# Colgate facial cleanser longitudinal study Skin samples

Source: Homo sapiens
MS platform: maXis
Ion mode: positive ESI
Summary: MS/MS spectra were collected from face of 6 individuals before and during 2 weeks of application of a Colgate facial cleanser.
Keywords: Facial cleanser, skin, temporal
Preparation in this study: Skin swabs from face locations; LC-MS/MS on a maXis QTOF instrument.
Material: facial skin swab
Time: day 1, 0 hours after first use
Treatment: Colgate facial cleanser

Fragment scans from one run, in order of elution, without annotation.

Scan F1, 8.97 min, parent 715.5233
89.0567,210
115.0734,251
115.1182,235
175.1335,1000
203.1334,383
205.1580,194
233.1754,981
251.1798,216
291.2201,451
292.2162,232
349.2628,323
425.3049,301
713.5093,399
715.5291,563

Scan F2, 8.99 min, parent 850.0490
203.1327,27
236.9581,29
319.9341,30
451.9488,36
523.9505,30
543.9628,29
563.9604,52
655.9731,38
675.9775,93
676.9739,28
808.0001,1000
809.0010,161
810.0012,31
850.0468,312

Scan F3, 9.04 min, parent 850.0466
173.1547,111
277.1946,71
319.9339,65
320.9183,80
359.9431,98
431.9633,60
675.9705,101
676.0074,79
696.0098,72
791.0106,66
808.0039,1000
809.0065,316
846.4115,60
850.0573,441

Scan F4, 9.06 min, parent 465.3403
115.1127,370
123.0419,109
123.0888,149
193.0915,87
199.1900,117
212.2033,141
216.1922,280
226.2175,1000
227.2191,149
240.2429,107
244.2301,394
275.1474,97
329.2151,151
447.2335,135

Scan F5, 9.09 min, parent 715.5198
87.0436,212
115.1158,285
117.0903,654
173.1524,215
175.1318,863
203.1290,163
231.1959,183
233.1757,1000
291.2180,234
292.2152,241
349.2502,278
407.3072,222
465.3393,449
715.5245,642

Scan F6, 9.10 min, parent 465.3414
117.0935,437
156.1049,254
184.1684,198
198.1798,170
209.1893,124
226.2144,1000
237.1786,121
240.2279,198
244.2260,337
245.2309,149
310.2428,152
367.3284,180
406.3679,152
463.3795,124

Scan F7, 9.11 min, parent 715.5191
115.1102,196
117.0922,684
173.1565,152
175.0713,121
175.1343,1000
191.1352,116
233.1731,514
242.0626,121
291.2152,331
312.2249,121
363.1842,101
367.2698,107
417.1951,140
715.5209,580

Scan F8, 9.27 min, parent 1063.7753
101.0946,184
117.0924,974
118.0952,469
124.0854,194
173.1280,411
173.1581,201
174.1039,227
174.1579,197
175.1328,1000
176.1418,230
233.1782,997
291.2083,291
349.2526,291
465.3463,320

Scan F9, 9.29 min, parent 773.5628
117.0941,412
173.1526,198
175.1344,1000
176.1413,201
217.1781,278
233.1741,671
286.0002,203
291.2194,222
349.2611,404
407.3080,302
425.3066,168
483.3534,249
579.9971,155
773.5575,717

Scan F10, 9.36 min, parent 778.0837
117.0900,59
227.9240,73
284.2658,71
348.9938,74
429.9424,69
449.9542,70
561.9648,105
579.9656,63
663.4406,60
693.9949,1000
695.0010,185
736.0361,162
737.0417,65
778.0782,218

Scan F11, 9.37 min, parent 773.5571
101.0979,247
115.1108,215
123.0827,253
174.1577,215
175.1359,521
199.0919,308
233.1764,1000
241.2110,224
305.2514,244
307.2621,311
383.1342,221
525.3312,224
663.4486,241
693.9905,791

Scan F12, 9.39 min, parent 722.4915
173.1523,135
175.1327,77
327.0753,140
383.1392,230
439.2033,469
440.2061,81
495.2655,513
496.2699,152
551.3263,298
553.3444,75
607.3891,396
608.3939,92
663.4536,1000
664.4581,434

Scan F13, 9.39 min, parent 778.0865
246.9193,55
255.2307,79
317.9445,91
340.0603,51
429.9465,71
449.9556,56
561.9647,78
562.9664,51
693.9865,1000
694.9890,125
736.0364,189
737.0319,75
737.0728,63
778.0808,227

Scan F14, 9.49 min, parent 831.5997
101.0982,214
117.0917,754
173.1559,350
175.1339,902
176.1363,217
233.1769,1000
258.1888,252
289.2379,234
291.2116,600
349.2589,229
427.3815,190
494.4117,202
523.3792,279
831.5974,362

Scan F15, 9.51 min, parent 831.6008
113.0535,182
117.0928,853
118.0920,152
175.1345,383
176.1416,226
191.1551,231
231.1923,236
233.1765,1000
247.0898,163
291.2162,302
349.2508,188
408.2892,158
523.3853,348
524.3838,163

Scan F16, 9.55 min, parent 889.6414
99.0827,213
115.0670,193
117.0898,1000
175.0616,180
175.0969,229
175.1342,886
233.1786,526
234.1792,308
244.1738,172
249.1683,177
291.2169,733
295.2606,259
323.2940,183
349.2550,172

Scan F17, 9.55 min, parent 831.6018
87.0426,314
117.0966,378
173.1532,438
175.1317,1000
176.1416,272
203.1315,202
231.2122,245
233.1785,601
291.2233,783
299.0663,181
349.2689,269
407.2986,239
465.3383,248
831.6108,623

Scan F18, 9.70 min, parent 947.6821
115.0816,160
117.0907,572
159.1278,167
175.1332,1000
233.1749,367
234.1718,298
309.2772,142
349.2636,223
379.2135,167
465.3252,155
466.3377,175
583.4402,175
657.5134,145
947.6940,405

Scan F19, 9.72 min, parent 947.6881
117.0926,530
175.1358,1000
176.1386,155
233.1834,172
234.1779,179
291.2199,239
292.2145,215
349.2617,358
350.2584,220
407.3120,274
465.3553,250
523.3815,217
582.4244,205
947.6915,210

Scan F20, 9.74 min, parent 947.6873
117.0912,1000
155.1029,203
173.1105,466
175.1337,875
233.1688,341
291.2172,625
349.2595,321
350.2521,196
367.2478,199
407.3000,304
425.3055,243
465.3551,213
582.4197,277
947.6898,483

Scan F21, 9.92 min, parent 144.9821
103.9562,49
121.9664,960
131.9617,104
144.9826,1000

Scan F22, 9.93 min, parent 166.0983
107.0597,109
124.0869,56
148.0907,79
149.0928,52
166.0992,1000

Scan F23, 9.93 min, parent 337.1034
90.9771,115
144.1202,123
158.9642,92
162.1303,125
168.1137,135
199.9914,90
206.8857,115
242.0390,133
250.1228,90
253.0399,157
254.1351,100
278.0958,139
319.1582,102
337.1051,1000

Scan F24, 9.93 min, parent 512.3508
116.1145,225
142.9368,630
158.9612,246
173.1527,666
214.1556,246
226.9525,1000
235.0939,253
242.9204,595
249.1991,289
273.1950,268
311.0858,338
446.8798,250
505.3320,570
512.3563,584

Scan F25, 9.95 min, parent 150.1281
97.9706,269
108.9630,386
126.9729,62
131.9288,200
131.9763,307
140.9544,1000
141.9821,169
144.9838,579
146.0284,293
150.1295,631

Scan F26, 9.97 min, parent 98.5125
87.0060,1000
87.0882,142
88.0046,652
92.9492,273
96.0245,55

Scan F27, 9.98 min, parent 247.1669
124.0872,1000
125.0880,74
148.0907,52
165.1052,46
170.9808,62
175.0315,41
189.1044,39
192.9066,141
199.9902,67
206.1427,74
220.8976,45
228.9358,41
242.8732,58
247.1645,518

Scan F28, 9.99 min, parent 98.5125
87.0047,1000
88.0091,142
91.9414,95
95.9524,104
96.0096,359
97.0066,154
